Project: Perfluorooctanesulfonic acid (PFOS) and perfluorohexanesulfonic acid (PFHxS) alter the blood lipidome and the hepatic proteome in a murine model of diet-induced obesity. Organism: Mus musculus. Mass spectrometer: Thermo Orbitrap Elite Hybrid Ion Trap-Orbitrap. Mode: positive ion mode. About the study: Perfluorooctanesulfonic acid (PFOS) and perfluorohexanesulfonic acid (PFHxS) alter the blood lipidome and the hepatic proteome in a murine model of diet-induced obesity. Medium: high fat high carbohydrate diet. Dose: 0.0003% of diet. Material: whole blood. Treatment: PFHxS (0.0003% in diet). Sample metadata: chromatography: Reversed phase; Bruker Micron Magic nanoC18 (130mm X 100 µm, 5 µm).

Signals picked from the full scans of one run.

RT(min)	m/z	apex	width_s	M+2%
15.65	1053.774	6.9e2	74	-
15.68	709.825	7.1e2	18	-
15.71	781.824	1.4e3	14	-
15.76	465.143	9.6e2	18	-
15.76	425.287	9.0e2	18	-
15.76	475.004	7.4e2	24	-
15.80	787.841	1.6e3	158	-
15.80	968.797	9.0e2	113	-
15.80	793.798	7.9e2	30	-
15.80	394.083	6.9e2	34	-
15.84	917.799	9.0e2	140	-
15.84	424.897	7.3e2	20	-
16.02	391.284	1.3e3	16	-
16.05	974.814	9.4e2	57	-
16.11	432.885	4.7e3	7	-
16.11	428.891	2.8e3	7	-
16.11	452.870	2.5e3	9	-
16.11	454.867	1.8e3	10	-
16.11	434.882	1.7e3	9	-
16.11	450.873	1.3e3	10	-
16.15	395.063	6.5e2	26	-
16.17	702.803	7.6e2	143	-
16.22	469.329	7.3e2	15	-
16.27	787.780	7.2e2	17	-
16.29	451.122	7.7e2	23	-
16.38	391.284	1.3e3	9	-
16.52	454.867	1.1e3	14	-
16.72	424.306	7.8e2	42	-
16.82	968.796	8.0e2	53	-
16.84	624.236	7.2e2	26	-
16.91	537.859	6.9e2	14	-
16.97	702.863	1.4e3	168	-
17.02	485.359	9.9e2	50	-
17.02	760.220	6.6e2	48	-
17.05	430.888	8.8e3	12	78
17.05	428.891	4.2e3	9	-
17.05	393.297	3.7e3	89	-
17.05	452.870	2.7e3	8	-
17.05	434.882	2.7e3	9	-
17.05	454.867	1.9e3	14	-
17.05	450.873	1.6e3	11	-
17.05	392.288	9.6e2	18	-
17.05	436.879	6.9e2	26	-
17.05	456.864	6.6e2	16	-
17.07	430.914	1.9e3	127	-
17.07	651.866	1.4e3	127	-
17.11	371.316	1.2e3	70	-
17.11	395.062	6.7e2	57	-
17.11	469.329	6.5e2	30	-
17.15	742.196	9.2e2	124	-
17.18	389.178	1.9e3	10	-
17.18	689.158	7.6e2	89	-
17.22	709.825	7.3e2	25	-
17.22	594.852	6.9e2	59	-
17.25	560.872	1.8e3	64	-
17.25	866.802	6.9e2	17	-
17.27	618.830	7.1e2	11	-
17.27	793.797	6.9e2	20	-
17.27	522.113	6.8e2	31	-
17.38	360.032	6.7e2	38	-
17.49	350.186	1.8e3	11	-
17.49	485.358	9.1e2	14	-
17.54	385.292	7.0e2	48	-
17.62	393.209	1.5e3	26	-
17.76	450.873	6.5e2	10	-
17.80	414.270	1.9e3	96	-
17.80	670.174	6.7e2	103	-
17.85	974.813	7.6e2	95	-
17.88	614.179	8.3e2	33	-
17.93	585.374	1.1e3	26	-
18.08	582.103	6.8e2	100	-
18.11	428.891	2.2e3	17	-
18.11	454.867	1.2e3	48	-
18.11	449.121	7.2e2	94	-
18.20	617.137	7.1e2	12	-
18.20	475.003	6.8e2	63	-
18.22	432.885	4.3e3	20	-
18.22	434.882	1.8e3	17	-
18.22	459.172	6.8e2	20	-
18.30	669.173	1.3e3	31	-
18.30	730.827	8.5e2	46	-
18.32	428.249	1.0e3	19	-
18.34	968.796	7.6e2	47	-
18.37	433.204	6.9e3	11	-
18.37	411.223	2.7e3	11	-
18.47	645.849	1.5e3	107	-
18.47	418.033	7.4e2	94	-
18.49	696.846	2.0e3	82	-
18.51	388.254	4.4e3	8	-
18.51	371.227	3.8e3	10	-
18.51	579.169	9.7e2	13	-
18.54	393.210	1.3e4	8	-
18.54	670.174	6.8e2	56	-
18.57	917.799	1.0e3	74	-
18.68	594.852	7.4e2	7	-
18.68	521.118	6.6e2	23	-
18.71	432.885	6.4e3	12	-
18.71	428.891	3.7e3	11	-
18.71	454.867	2.5e3	9	-
18.73	430.888	8.0e3	9	-
18.73	452.870	2.6e3	5	-
18.73	434.882	2.6e3	12	-
18.73	450.873	1.6e3	5	-
18.77	443.141	7.8e2	32	-
18.83	600.868	8.2e2	86	-
18.85	452.881	1.6e3	70	-
18.91	407.189	1.2e3	9	-
18.94	760.220	7.6e2	40	-
18.99	394.083	7.0e2	27	-
19.01	566.888	1.5e3	65	-
19.01	433.204	1.3e3	10	-
19.01	376.899	7.9e2	59	-
19.03	624.236	7.2e2	47	-
19.03	815.214	6.8e2	42	-
19.03	459.172	6.7e2	22	-
19.06	651.806	6.9e2	26	-
19.08	509.874	8.0e2	105	-
19.13	425.287	1.5e3	40	-
19.13	537.858	8.0e2	43	-
19.22	356.074	1.7e3	78	-
19.29	477.231	1.3e4	11	4
19.29	455.249	4.6e3	13	-
19.29	472.275	4.0e3	13	-
19.29	379.916	7.7e2	10	-
19.32	917.799	7.7e2	65	-
19.34	399.199	1.1e3	66	-
19.45	415.254	4.8e3	10	-
19.48	437.236	7.9e3	12	-
19.48	432.280	7.1e3	9	-
19.48	377.146	1.3e3	10	-
19.48	399.127	7.5e2	15	-
19.50	596.258	7.1e2	19	-
19.54	623.196	1.3e3	12	-
19.54	537.858	6.7e2	14	-
19.58	932.351	8.0e2	21	-
19.71	583.201	1.2e3	8	-
19.71	689.158	8.7e2	11	-
19.71	482.265	8.4e2	10	-
19.75	931.849	1.0e3	21	-
19.77	920.858	1.5e3	10	-
19.80	450.873	7.9e2	20	-
19.84	451.215	7.2e2	13	-
19.87	472.275	7.3e2	15	-
19.87	446.260	6.9e2	8	-
19.93	477.231	2.5e3	11	-
19.93	455.249	1.2e3	11	-
19.93	692.407	6.6e2	29	-
19.96	391.284	1.2e3	43	-
20.03	743.194	8.4e2	36	-
20.10	516.301	1.0e4	15	6
20.10	369.122	6.9e2	32	-
20.12	499.275	9.4e3	14	-
20.12	430.888	8.3e3	6	81
20.12	428.891	4.3e3	6	-
20.12	434.882	2.8e3	6	-
20.12	452.870	1.7e3	18	-
20.12	454.867	1.6e3	6	-
20.12	436.879	7.7e2	21	-
20.15	418.033	7.5e2	21	-
20.15	536.328	6.5e2	11	-
20.25	481.262	1.3e4	11	-
20.25	459.280	8.0e3	11	-
20.35	667.222	1.6e3	21	-
20.35	640.284	1.1e3	21	-
20.35	645.240	9.4e2	18	-
20.49	744.905	6.9e2	10	-
20.53	600.290	1.1e3	10	-
20.53	627.227	7.8e2	9	-
20.55	356.074	1.2e3	16	-
20.65	490.286	6.7e2	10	-
20.67	495.241	1.1e3	7	-
20.71	381.022	3.7e3	11	-
20.71	403.004	7.5e2	14	-
20.71	469.106	7.2e2	61	-
20.75	521.257	3.4e3	13	-
20.75	499.275	2.4e3	13	-
20.75	450.873	1.0e3	27	-
20.80	454.867	1.8e3	29	-
20.80	394.301	7.6e2	27	-
20.83	428.891	4.4e3	19	-
20.83	431.892	1.0e3	10	-
20.86	432.885	6.7e3	28	33
20.86	581.257	8.9e2	13	-
20.86	580.354	8.2e2	13	-
20.88	614.179	7.4e2	28	-
20.88	379.916	6.5e2	71	-
20.93	430.888	7.8e3	28	-
20.93	355.085	2.5e3	15	-
20.93	456.864	8.1e2	29	-
20.93	405.210	6.9e2	18	-
20.97	503.306	1.0e4	11	6
20.97	452.870	2.2e3	28	-
20.97	469.329	6.9e2	24	-
20.97	475.003	6.6e2	50	-
21.03	711.248	2.1e3	13	-
21.03	684.311	1.4e3	19	-
21.03	689.266	1.2e3	21	-
21.03	706.293	1.2e3	15	-
21.07	701.337	7.9e2	16	-
21.07	483.076	7.6e2	26	-
21.07	394.083	6.7e2	44	-
21.07	582.103	6.5e2	35	-
21.14	566.888	1.3e3	51	-
21.20	644.316	8.1e2	23	-
21.31	391.284	1.3e3	13	-
21.31	614.179	8.7e2	53	-
21.34	534.312	7.5e2	12	-
21.41	872.818	8.0e2	34	-
21.45	565.283	4.8e3	18	-
21.45	607.210	9.6e2	27	-
21.45	360.032	7.5e2	33	-
21.47	560.328	3.5e3	15	-
21.47	543.301	3.3e3	14	-
21.47	477.231	1.1e3	20	-
21.47	453.343	7.9e2	11	-
21.50	430.888	8.7e3	14	-
21.50	428.891	4.3e3	12	-
21.50	452.870	4.2e3	12	-
21.50	454.867	3.6e3	12	-
21.50	456.864	1.6e3	30	-
21.50	730.827	9.2e2	103	-
21.50	917.798	6.5e2	22	-
21.52	434.882	3.3e3	14	-
21.64	547.332	1.2e4	13	6
21.68	391.284	1.2e3	25	-
21.68	750.319	9.4e2	20	-
21.74	728.337	1.2e3	30	-
21.74	923.816	7.0e2	11	-
21.74	733.292	6.6e2	26	-
21.76	832.821	7.4e2	43	-
21.79	755.274	8.1e2	49	-
21.81	428.891	5.0e3	9	-
21.81	434.882	3.3e3	9	-
21.81	452.870	3.2e3	7	-
21.83	688.342	7.0e2	26	-
21.94	515.891	1.5e3	71	-
21.94	405.210	8.4e2	54	-
21.98	583.294	7.5e2	19	-
22.04	578.338	8.1e2	18	-
22.10	428.891	7.6e3	7	-
22.10	452.870	6.8e3	7	-
22.10	454.867	6.2e3	7	-
22.10	393.298	4.9e3	20	-
22.10	521.257	4.5e3	12	-
22.10	450.873	3.9e3	10	-
22.10	414.270	3.1e3	20	-
22.10	543.301	2.8e3	12	-
22.10	580.105	2.6e3	79	-
22.10	413.077	2.6e3	29	-
22.10	499.275	2.5e3	12	-
22.10	477.231	2.0e3	12	-
22.10	436.879	1.3e3	10	-
22.10	669.309	1.0e3	10	-
22.10	392.288	9.6e2	41	-
22.13	609.309	8.5e3	16	-
22.13	604.354	8.1e3	12	-
22.13	587.327	6.1e3	16	-
22.13	441.298	2.0e3	25	-
22.13	540.159	1.6e3	18	-
22.13	455.249	1.6e3	16	-
22.13	569.315	1.6e3	17	-
22.13	523.133	1.3e3	64	-
22.13	425.215	1.2e3	31	-
22.13	614.178	1.1e3	82	-
22.13	357.062	1.1e3	13	-
22.13	469.081	1.0e3	58	-
22.13	547.332	9.1e2	12	-
22.13	803.425	8.1e2	18	-
22.13	527.069	8.0e2	29	-
22.13	743.193	7.3e2	101	-
22.13	433.204	7.3e2	10	-
22.13	553.830	7.1e2	14	-
22.13	471.096	6.9e2	27	-
22.13	407.204	6.7e2	13	-
22.13	476.199	6.6e2	89	-
22.13	798.469	6.6e2	12	-
22.15	356.073	2.3e3	26	-
22.15	358.066	1.4e3	55	-
22.15	417.209	1.1e3	10	-
22.15	654.125	7.3e2	46	-
22.15	590.945	7.0e2	23	-
22.19	355.085	4.3e3	29	-
22.19	362.025	8.0e2	46	-
22.24	577.126	7.3e3	782	-
22.24	581.102	1.6e3	244	-
22.24	437.236	1.2e3	14	-
22.24	601.088	1.1e3	76	-
22.24	485.044	1.0e3	13	-
22.26	593.158	1.2e4	1422	-
22.26	579.106	5.2e3	1413	-
22.26	425.287	2.5e3	21	-
22.26	481.262	1.7e3	15	-
22.26	435.220	1.4e3	37	-
22.26	381.225	1.3e3	16	-
22.26	652.145	1.0e3	28	-
22.26	387.023	9.6e2	13	-
22.26	386.015	9.2e2	15	-
22.26	398.241	8.8e2	20	-
22.26	469.329	8.7e2	20	-
22.26	424.229	8.6e2	24	-
22.26	352.981	8.1e2	11	-
22.26	409.114	7.5e2	50	-
22.26	799.301	7.5e2	13	-
22.26	381.188	7.5e2	40	-
22.26	599.390	7.3e2	20	-
22.26	670.151	6.9e2	51	-
22.26	531.817	6.8e2	13	-
22.26	459.280	6.7e2	14	-
22.26	483.256	6.6e2	20	-
22.29	400.985	1.2e3	40	-
22.29	507.102	1.0e3	55	-
22.29	411.145	9.4e2	15	-
22.29	413.238	7.7e2	35	-
22.29	832.241	6.8e2	74	-
22.29	369.122	6.8e2	77	-
22.29	698.255	6.7e2	70	-
22.31	607.210	1.0e3	31	-
22.34	414.080	8.0e2	27	-
22.34	360.032	7.7e2	15	-
22.37	447.123	2.7e3	576	-
22.40	381.022	9.1e2	24	-
22.40	464.150	7.8e2	40	-
22.40	842.496	6.8e2	24	-
22.40	522.114	6.5e2	87	-
22.50	376.899	6.7e2	36	-
22.53	452.870	1.9e3	14	-
22.53	622.364	1.2e3	9	-
22.58	521.257	3.7e3	12	-
22.58	587.327	2.8e3	12	-
22.58	454.867	1.8e3	14	-
22.58	455.249	1.1e3	12	-
22.58	360.677	8.2e2	19	-
22.58	713.335	7.4e2	10	-
22.58	351.178	6.7e2	53	-
22.61	565.283	6.9e3	12	-
22.61	653.335	6.0e3	16	-
22.61	609.309	5.2e3	14	-
22.61	543.301	4.6e3	12	-
22.61	360.176	3.9e3	12	-
22.61	499.275	2.8e3	12	-
22.61	758.222	2.3e3	62	-
22.61	477.231	1.4e3	13	-
22.61	687.200	1.2e3	29	-
22.61	357.698	1.1e3	16	-
22.61	560.328	1.1e3	12	-
22.61	475.325	1.1e3	14	-
22.61	391.194	1.0e3	10	-
22.61	505.312	9.6e2	21	-
22.61	409.220	8.0e2	38	-
22.61	627.319	7.6e2	14	-
22.66	648.380	6.0e3	16	-
22.66	631.353	4.3e3	16	-
22.66	383.204	2.7e3	22	-
22.66	453.344	1.4e3	14	-
22.66	509.874	6.6e2	39	-
22.69	446.242	1.5e3	34	-
22.72	657.367	1.2e4	11	-
22.72	635.385	9.9e3	11	-
22.72	525.288	1.4e3	25	-
22.72	547.333	7.5e2	19	-
22.72	545.286	7.3e2	24	-
22.72	503.306	7.3e2	20	-
22.72	891.478	7.0e2	16	-
22.77	667.176	4.7e3	303	-
22.77	457.233	1.5e3	27	-
22.77	454.756	9.0e2	29	-
22.77	443.765	8.2e2	20	-
22.77	553.830	7.8e2	24	-
22.77	886.522	7.6e2	18	-
22.79	435.251	1.5e3	23	-
22.83	430.888	1.2e4	9	-
22.83	432.885	8.8e3	9	-
22.83	434.882	4.6e3	10	-
22.83	428.891	4.6e3	9	-
22.83	452.870	3.6e3	9	-
22.83	454.867	2.6e3	12	-
22.87	575.392	8.8e2	15	-
22.87	520.795	7.0e2	10	-
22.89	497.251	1.3e3	26	-
22.89	444.266	6.6e2	13	-
22.94	680.704	7.2e2	39	-
22.96	463.267	8.7e2	18	-
23.09	360.207	1.9e3	11	-
23.11	719.406	9.5e3	11	10
23.11	609.309	5.5e3	13	-
23.11	565.283	4.2e3	13	-
23.11	587.327	3.6e3	13	-
23.11	382.188	3.1e3	11	-
23.11	543.301	3.0e3	15	-
23.11	647.158	2.7e3	11	-
23.11	521.257	2.4e3	11	-
23.11	625.176	2.1e3	10	-
23.11	468.256	1.8e3	25	-
23.11	371.198	1.8e3	13	-
23.11	368.720	1.6e3	13	-
23.11	379.711	1.5e3	11	-
23.11	499.275	1.3e3	11	-
23.11	379.180	1.1e3	13	-
23.11	433.158	9.6e2	32	-
23.11	560.328	7.6e2	13	-
